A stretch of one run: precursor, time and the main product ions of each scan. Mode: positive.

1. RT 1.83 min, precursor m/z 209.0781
masses <- c(89.038, 92.048, 106.068, 116.050, 134.061, 140.960, 144.045, 145.048, 148.043, 162.055, 163.058)
heights <- c(4.8, 4.4, 5.6, 25.4, 18.3, 4.0, 28.8, 5.0, 6.5, 100.0, 17.6)

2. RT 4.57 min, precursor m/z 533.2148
masses <- c(142.939, 144.936, 160.947, 413.268, 414.261, 415.227, 417.233, 418.245, 435.258, 533.214)
heights <- c(100.0, 5.2, 2.6, 11.6, 2.1, 1.8, 6.7, 1.9, 3.7, 15.8)

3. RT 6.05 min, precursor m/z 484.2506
masses <- c(123.038, 167.982, 184.074, 185.077, 278.890, 299.262, 423.191)
heights <- c(5.5, 12.2, 100.0, 9.9, 5.8, 19.8, 28.3)

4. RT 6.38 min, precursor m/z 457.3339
masses <- c(95.086, 155.008, 173.133, 216.066, 239.236, 282.279, 283.284, 290.287, 313.228, 313.274, 314.280)
heights <- c(4.7, 3.3, 3.1, 3.7, 3.0, 17.5, 4.0, 6.3, 3.1, 100.0, 29.4)

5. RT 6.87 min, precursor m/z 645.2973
masses <- c(197.076, 286.990, 305.000, 465.236, 466.239, 645.299)
heights <- c(5.5, 56.4, 7.9, 100.0, 18.3, 32.8)

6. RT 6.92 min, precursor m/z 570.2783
masses <- c(123.041, 124.937, 142.947, 181.089, 184.079, 198.974, 216.987, 234.996, 295.150, 341.304, 465.236, 465.296, 466.239, 467.244, 483.247, 484.252, 485.258, 570.276)
heights <- c(2.4, 11.9, 2.3, 2.1, 2.1, 5.1, 6.0, 4.2, 2.4, 2.5, 93.8, 1.8, 21.4, 4.3, 100.0, 23.1, 4.0, 13.8)

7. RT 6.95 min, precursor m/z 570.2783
masses <- c(123.045, 124.935, 137.058, 216.984, 234.998, 465.237, 466.237, 467.253, 483.245, 484.249, 570.278)
heights <- c(5.5, 8.7, 3.4, 3.8, 7.1, 95.1, 35.0, 4.7, 100.0, 33.9, 14.6)

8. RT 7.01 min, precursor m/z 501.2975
masses <- c(109.101, 120.965, 123.042, 138.975, 145.999, 164.008, 195.002, 226.951, 341.305, 342.309, 343.308, 363.291, 381.295, 443.254, 444.247, 461.265, 462.267, 463.283, 477.230)
heights <- c(1.2, 6.7, 1.1, 1.2, 2.3, 1.3, 10.2, 1.5, 38.6, 8.0, 1.5, 1.7, 5.1, 13.9, 1.4, 100.0, 14.2, 1.1, 2.3)

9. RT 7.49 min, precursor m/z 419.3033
masses <- c(80.948, 90.976, 110.035, 136.014, 137.049, 139.071, 153.041, 154.025, 419.299)
heights <- c(4.1, 4.4, 3.5, 14.5, 4.1, 2.9, 100.0, 7.4, 18.8)

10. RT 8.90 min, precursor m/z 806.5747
masses <- c(86.096, 125.000, 146.982, 184.073, 184.891, 185.076, 200.952, 226.952, 326.892, 336.924, 599.508, 601.518, 603.539, 621.484, 622.488, 623.500, 624.503, 625.511, 626.517, 745.480, 746.480, 747.493, 748.496, 749.506, 751.521, 804.500, 804.554, 806.570)
heights <- c(3.8, 2.5, 14.8, 100.0, 1.4, 6.8, 4.5, 4.9, 1.9, 2.1, 1.7, 3.0, 1.4, 5.0, 3.1, 6.7, 2.3, 1.7, 1.4, 5.5, 1.6, 8.0, 5.0, 2.5, 1.3, 2.0, 6.5, 17.6)

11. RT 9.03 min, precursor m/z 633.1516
masses <- c(90.977, 123.040, 158.963, 224.879, 226.951, 267.123, 285.009, 287.003, 294.861, 355.076, 357.065, 362.849, 373.106, 633.150)
heights <- c(0.6, 0.6, 3.8, 0.6, 3.1, 0.6, 1.1, 0.6, 0.6, 1.0, 1.8, 0.8, 0.7, 100.0)

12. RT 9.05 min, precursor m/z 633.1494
masses <- c(123.043, 158.966, 179.070, 184.890, 226.876, 226.950, 237.108, 267.118, 271.115, 633.148)
heights <- c(3.9, 9.8, 4.9, 3.5, 2.6, 21.2, 2.8, 2.9, 5.2, 100.0)

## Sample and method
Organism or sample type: Mus musculus
Acquired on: maXis
Preparation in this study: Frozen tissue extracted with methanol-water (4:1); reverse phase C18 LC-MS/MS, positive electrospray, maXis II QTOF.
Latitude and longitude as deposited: 32.88 N, 117.23 W
Method: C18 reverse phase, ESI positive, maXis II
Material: colon
Treatment: gavage of labeled Phe-CA
Extract: methanol-water (4:1)
Medium: normal chow
Sex: male
Project: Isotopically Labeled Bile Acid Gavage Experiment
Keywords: bile acids, stable isotope labeling
